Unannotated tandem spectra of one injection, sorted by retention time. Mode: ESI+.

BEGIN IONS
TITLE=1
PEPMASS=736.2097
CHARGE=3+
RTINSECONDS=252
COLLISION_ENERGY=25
580.8230 100
117.0912 73
2107.8081 34
93.3657 26
1399.0844 26
112.9251 26
993.8179 26
END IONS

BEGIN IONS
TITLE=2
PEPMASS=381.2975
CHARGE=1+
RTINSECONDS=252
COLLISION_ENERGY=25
381.2971 100
97.4840 17
238.7176 14
249.4202 13
184.5683 11
111.7421 11
140.4968 9
END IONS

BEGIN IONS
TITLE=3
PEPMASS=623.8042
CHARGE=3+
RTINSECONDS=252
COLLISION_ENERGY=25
117.0915 100
175.1335 66
115.0758 48
108.0863 44
87.0448 39
157.1223 33
233.1755 32
97.4827 28
1711.6980 27
1740.2373 22
END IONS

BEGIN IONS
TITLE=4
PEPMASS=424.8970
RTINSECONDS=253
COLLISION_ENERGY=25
220.9342 100
90.9774 61
88.1127 60
180.0607 53
415.2136 46
154.9238 45
END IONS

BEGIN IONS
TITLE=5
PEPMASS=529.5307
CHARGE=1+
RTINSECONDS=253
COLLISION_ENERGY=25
256.2642 100
284.2946 90
104.1074 20
275.7857 16
272.8073 14
184.0739 14
END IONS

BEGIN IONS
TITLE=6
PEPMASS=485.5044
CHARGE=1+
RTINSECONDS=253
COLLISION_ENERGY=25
256.2636 100
485.5044 17
228.2322 4
284.2949 4
END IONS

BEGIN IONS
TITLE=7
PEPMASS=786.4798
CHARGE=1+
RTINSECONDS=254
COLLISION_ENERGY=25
88.1127 100
119.0858 4
END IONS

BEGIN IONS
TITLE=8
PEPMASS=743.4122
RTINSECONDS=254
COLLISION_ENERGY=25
119.0857 100
133.0652 10
303.1796 9
731.1722 7
199.1126 5
95.9134 5
79.0505 5
END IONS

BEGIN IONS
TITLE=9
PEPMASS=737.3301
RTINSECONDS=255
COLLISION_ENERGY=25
737.3310 100
580.7852 15
81.9250 7
580.8687 7
86.9539 5
END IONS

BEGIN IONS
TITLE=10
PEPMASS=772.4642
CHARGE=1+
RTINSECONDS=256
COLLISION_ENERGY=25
119.0856 100
97.4818 61
425.6388 27
206.1501 24
140.4736 24
300.8604 21
232.6952 21
364.4543 21
END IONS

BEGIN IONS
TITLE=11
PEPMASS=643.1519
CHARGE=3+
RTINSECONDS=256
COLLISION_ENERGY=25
117.0915 100
97.4807 88
175.1330 69
233.1761 47
87.0451 37
971.6164 36
104.1624 32
92.6929 31
95.8188 30
402.3979 29
END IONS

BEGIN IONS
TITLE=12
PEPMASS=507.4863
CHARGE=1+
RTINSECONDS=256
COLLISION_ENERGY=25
507.4872 100
399.7849 9
348.0184 8
141.9179 7
END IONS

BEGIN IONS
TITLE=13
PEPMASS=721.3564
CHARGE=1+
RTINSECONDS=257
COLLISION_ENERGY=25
721.3565 100
117.0917 1
561.2656 1
253.9877 1
622.9393 1
END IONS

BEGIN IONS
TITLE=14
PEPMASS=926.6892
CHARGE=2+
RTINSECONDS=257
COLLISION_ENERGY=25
117.0914 100
175.1334 49
115.0756 40
87.0444 39
233.1755 30
99.0808 23
97.4817 20
157.1224 17
108.0860 13
101.0964 13
END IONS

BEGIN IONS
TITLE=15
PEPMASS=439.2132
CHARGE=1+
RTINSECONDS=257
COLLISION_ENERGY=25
102.1283 100
88.1127 32
97.4833 11
400.2478 10
79.7173 10
END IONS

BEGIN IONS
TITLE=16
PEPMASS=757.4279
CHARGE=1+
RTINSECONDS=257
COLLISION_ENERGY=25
271.1776 100
444.8260 88
611.1909 87
338.1458 79
163.8819 79
195.2289 75
END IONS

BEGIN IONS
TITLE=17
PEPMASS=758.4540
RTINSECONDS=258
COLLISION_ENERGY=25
119.0859 100
129.0545 8
303.1805 8
366.3757 7
370.3383 7
93.0438 6
149.1709 6
END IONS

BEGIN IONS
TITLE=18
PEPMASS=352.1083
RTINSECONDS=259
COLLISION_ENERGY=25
102.1283 100
308.7592 9
87.8887 9
83.0381 8
END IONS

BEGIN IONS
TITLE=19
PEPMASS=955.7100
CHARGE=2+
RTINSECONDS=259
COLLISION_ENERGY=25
117.0912 100
87.0447 57
115.0757 52
175.1329 51
233.1756 35
99.0811 32
97.4793 22
1521.6095 20
97.4847 20
137.1069 17
END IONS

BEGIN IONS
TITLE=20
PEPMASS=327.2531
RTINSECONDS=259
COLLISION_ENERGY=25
327.2519 100
95.0862 46
81.0709 45
127.1122 40
109.1011 38
140.8894 36
278.1556 35
END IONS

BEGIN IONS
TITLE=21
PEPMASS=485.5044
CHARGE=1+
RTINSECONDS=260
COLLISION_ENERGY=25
256.2635 100
485.5043 27
228.2322 18
284.2953 17
133.0866 3
76.0259 2
END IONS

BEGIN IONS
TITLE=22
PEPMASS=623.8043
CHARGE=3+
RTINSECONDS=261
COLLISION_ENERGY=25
117.0913 100
175.1330 54
233.1746 50
87.0448 50
115.0755 41
97.4816 39
1322.5903 37
220.1360 31
101.0963 31
193.3031 28
END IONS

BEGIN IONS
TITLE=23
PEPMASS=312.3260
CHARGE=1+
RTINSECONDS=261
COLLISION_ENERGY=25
312.3264 100
244.8714 4
173.0014 4
END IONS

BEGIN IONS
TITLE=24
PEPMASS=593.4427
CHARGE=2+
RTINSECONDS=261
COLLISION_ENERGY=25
97.4840 100
89.0604 96
985.4399 49
390.4770 48
1070.6229 44
392.2574 41
122.1878 41
147.0833 36
119.7031 33
END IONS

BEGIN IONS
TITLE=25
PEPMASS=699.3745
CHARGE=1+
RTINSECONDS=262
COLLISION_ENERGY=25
119.0859 100
133.0648 8
91.0550 3
217.2346 2
END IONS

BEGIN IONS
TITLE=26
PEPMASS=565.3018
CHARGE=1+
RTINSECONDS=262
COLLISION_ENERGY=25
97.4829 100
121.4216 39
175.5917 38
129.0229 36
166.3459 36
242.5676 35
77.2589 33
212.9678 31
END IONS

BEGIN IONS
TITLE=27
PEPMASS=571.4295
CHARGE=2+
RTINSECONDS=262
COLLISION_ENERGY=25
89.0604 100
97.4813 70
247.8664 40
133.0865 38
390.7321 36
219.5137 35
93.4065 35
217.8217 34
226.0648 34
243.8087 33
END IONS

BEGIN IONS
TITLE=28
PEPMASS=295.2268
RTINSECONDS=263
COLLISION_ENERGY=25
277.2161 100
266.8927 100
164.9200 59
295.2254 56
146.8582 42
END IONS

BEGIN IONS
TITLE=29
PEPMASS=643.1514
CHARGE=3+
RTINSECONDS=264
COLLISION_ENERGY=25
117.0914 100
97.4827 83
175.1332 64
233.1742 48
108.0868 32
349.9364 31
178.6506 30
135.7354 28
829.2341 28
87.0447 27
END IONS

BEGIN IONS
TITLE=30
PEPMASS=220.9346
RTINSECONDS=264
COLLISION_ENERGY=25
90.9773 100
97.4805 10
168.6940 7
88.8361 6
94.3790 6
167.2357 6
122.1993 6
END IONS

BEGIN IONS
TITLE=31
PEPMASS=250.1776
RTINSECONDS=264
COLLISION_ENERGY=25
250.1784 100
250.2177 15
250.1517 10
250.1433 9
END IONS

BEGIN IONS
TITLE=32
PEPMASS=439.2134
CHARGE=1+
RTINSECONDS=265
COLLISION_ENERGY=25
102.1283 100
88.1127 42
267.0658 11
120.1439 10
END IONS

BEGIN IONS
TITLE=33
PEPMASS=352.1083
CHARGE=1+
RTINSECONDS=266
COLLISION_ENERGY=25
102.1283 100
97.4850 12
109.8367 4
127.7065 3
295.5479 3
92.0148 3
88.6884 3
END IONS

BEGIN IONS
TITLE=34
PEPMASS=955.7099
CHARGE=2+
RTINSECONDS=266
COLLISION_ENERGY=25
117.0913 100
115.0760 55
175.1329 44
87.0446 42
233.1753 34
99.0811 33
108.0862 28
157.1225 23
101.0964 22
97.4832 17
END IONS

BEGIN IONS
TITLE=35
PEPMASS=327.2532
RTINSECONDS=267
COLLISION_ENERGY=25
327.2520 100
89.0600 76
109.1018 49
95.0858 42
135.1171 39
234.9062 38
232.7559 36
129.9865 35
235.0402 34
END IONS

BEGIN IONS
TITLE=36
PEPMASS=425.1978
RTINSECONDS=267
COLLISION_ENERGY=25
88.1128 100
220.9345 88
354.2644 48
173.8756 39
161.1862 37
END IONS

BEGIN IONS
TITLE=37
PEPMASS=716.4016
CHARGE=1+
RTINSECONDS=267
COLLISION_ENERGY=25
119.0858 100
572.8868 19
508.6939 18
205.5981 16
159.3504 16
END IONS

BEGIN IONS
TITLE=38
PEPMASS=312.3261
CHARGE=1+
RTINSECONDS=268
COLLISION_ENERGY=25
312.3261 100
244.8709 7
109.0462 4
END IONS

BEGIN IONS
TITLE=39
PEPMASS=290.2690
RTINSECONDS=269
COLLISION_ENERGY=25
290.2675 100
242.2482 16
167.2116 6
END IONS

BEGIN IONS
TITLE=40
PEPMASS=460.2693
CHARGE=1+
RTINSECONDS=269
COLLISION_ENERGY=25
119.0858 100
97.4828 43
122.1320 30
132.1807 28
297.4468 26
138.2402 26
206.3729 25
133.5727 25
END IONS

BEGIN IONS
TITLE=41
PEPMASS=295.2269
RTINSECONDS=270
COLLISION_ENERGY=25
266.8936 100
295.2260 86
277.2158 67
97.1022 50
257.8616 50
END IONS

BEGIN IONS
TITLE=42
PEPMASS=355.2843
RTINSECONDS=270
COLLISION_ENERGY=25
355.2820 100
81.0707 42
95.0864 27
216.8797 23
END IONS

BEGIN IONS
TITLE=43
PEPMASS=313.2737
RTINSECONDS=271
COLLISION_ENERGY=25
313.2719 100
95.0860 78
109.1018 65
192.9694 64
106.9546 62
132.8490 60
END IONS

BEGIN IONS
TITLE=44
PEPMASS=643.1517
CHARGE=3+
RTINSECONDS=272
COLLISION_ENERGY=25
117.0915 100
175.1334 61
233.1751 57
87.0446 44
108.0861 44
115.0757 44
97.4803 34
157.1229 27
101.0963 21
1774.6097 19
END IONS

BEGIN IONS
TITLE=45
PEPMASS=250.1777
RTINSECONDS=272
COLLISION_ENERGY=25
250.1780 100
218.7545 10
138.0550 9
162.0651 8
154.1213 8
244.7346 7
END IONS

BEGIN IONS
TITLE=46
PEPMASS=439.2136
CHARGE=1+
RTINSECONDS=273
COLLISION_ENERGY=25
102.1284 100
88.1127 37
253.7997 10
165.8562 8
END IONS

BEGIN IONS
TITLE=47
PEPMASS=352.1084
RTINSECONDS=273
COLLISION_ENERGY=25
102.1282 100
113.8998 3
244.9447 3
241.9190 3
END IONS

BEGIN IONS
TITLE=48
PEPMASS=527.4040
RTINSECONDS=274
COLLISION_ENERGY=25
133.0858 100
86.0952 57
119.0354 52
97.1072 49
END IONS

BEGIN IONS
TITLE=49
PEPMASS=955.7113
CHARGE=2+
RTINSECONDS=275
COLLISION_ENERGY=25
117.0915 100
115.0761 57
175.1333 54
87.0447 40
233.1752 36
101.0968 28
157.1225 28
108.0861 27
99.0811 25
97.4834 17
END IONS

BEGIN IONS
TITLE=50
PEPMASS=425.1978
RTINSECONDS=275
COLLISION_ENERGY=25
220.9345 100
88.1130 87
102.1286 66
139.0091 37
326.6983 36
END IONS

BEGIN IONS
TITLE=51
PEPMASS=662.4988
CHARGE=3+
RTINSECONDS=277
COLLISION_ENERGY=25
117.0917 100
175.1331 75
115.0759 60
647.2086 48
97.4808 47
828.3565 46
275.4233 46
175.5387 43
389.1398 42
99.3780 40
END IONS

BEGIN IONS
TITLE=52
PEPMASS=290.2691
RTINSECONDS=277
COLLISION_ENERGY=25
290.2681 100
242.2482 11
90.9774 6
END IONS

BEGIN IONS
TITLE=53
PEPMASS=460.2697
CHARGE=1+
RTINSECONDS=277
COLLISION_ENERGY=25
119.0857 100
97.4826 60
92.5013 28
270.2030 26
114.5908 25
109.7223 25
212.3739 25
236.8857 24
END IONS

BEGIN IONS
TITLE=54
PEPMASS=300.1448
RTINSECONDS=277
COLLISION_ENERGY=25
300.1447 100
97.4822 8
182.4445 7
274.0477 6
END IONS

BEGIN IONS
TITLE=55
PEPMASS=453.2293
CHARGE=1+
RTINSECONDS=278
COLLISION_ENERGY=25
102.1283 100
88.8703 4
362.8037 3
178.2023 3
END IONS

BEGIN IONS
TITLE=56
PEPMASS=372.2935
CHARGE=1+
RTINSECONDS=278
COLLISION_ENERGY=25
372.2923 100
268.2997 47
140.9251 27
76.9296 27
END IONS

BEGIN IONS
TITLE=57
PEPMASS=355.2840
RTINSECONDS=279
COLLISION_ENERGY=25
97.4852 100
355.2832 97
97.4780 59
136.1176 29
288.2527 29
186.7282 29
112.5243 28
END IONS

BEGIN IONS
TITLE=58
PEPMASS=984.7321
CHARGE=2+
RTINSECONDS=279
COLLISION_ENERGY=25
117.0916 100
580.7494 67
87.0447 40
175.1333 36
115.0760 33
157.1222 29
97.4832 29
1628.8486 26
1701.0597 26
1700.5695 25
END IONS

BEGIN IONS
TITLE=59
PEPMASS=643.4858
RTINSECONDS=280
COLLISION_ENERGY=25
160.8268 100
117.0916 69
175.1332 56
160.8125 51
115.0759 45
375.1706 35
END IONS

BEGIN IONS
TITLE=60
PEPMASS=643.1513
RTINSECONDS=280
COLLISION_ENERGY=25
160.8268 100
117.0916 57
375.1709 50
160.8124 45
END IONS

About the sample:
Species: Homo sapiens
MS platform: Thermo Q Exactive Orbitrap
Sample: blank or medium control
Sample: method: positive ion mode; extract: methanol-chloroform lipid extraction; genotype: control shRNA (shNC); strain: RCC4; material: renal cancer cells; medium: DMEM with 10% fetal bovine serum
Data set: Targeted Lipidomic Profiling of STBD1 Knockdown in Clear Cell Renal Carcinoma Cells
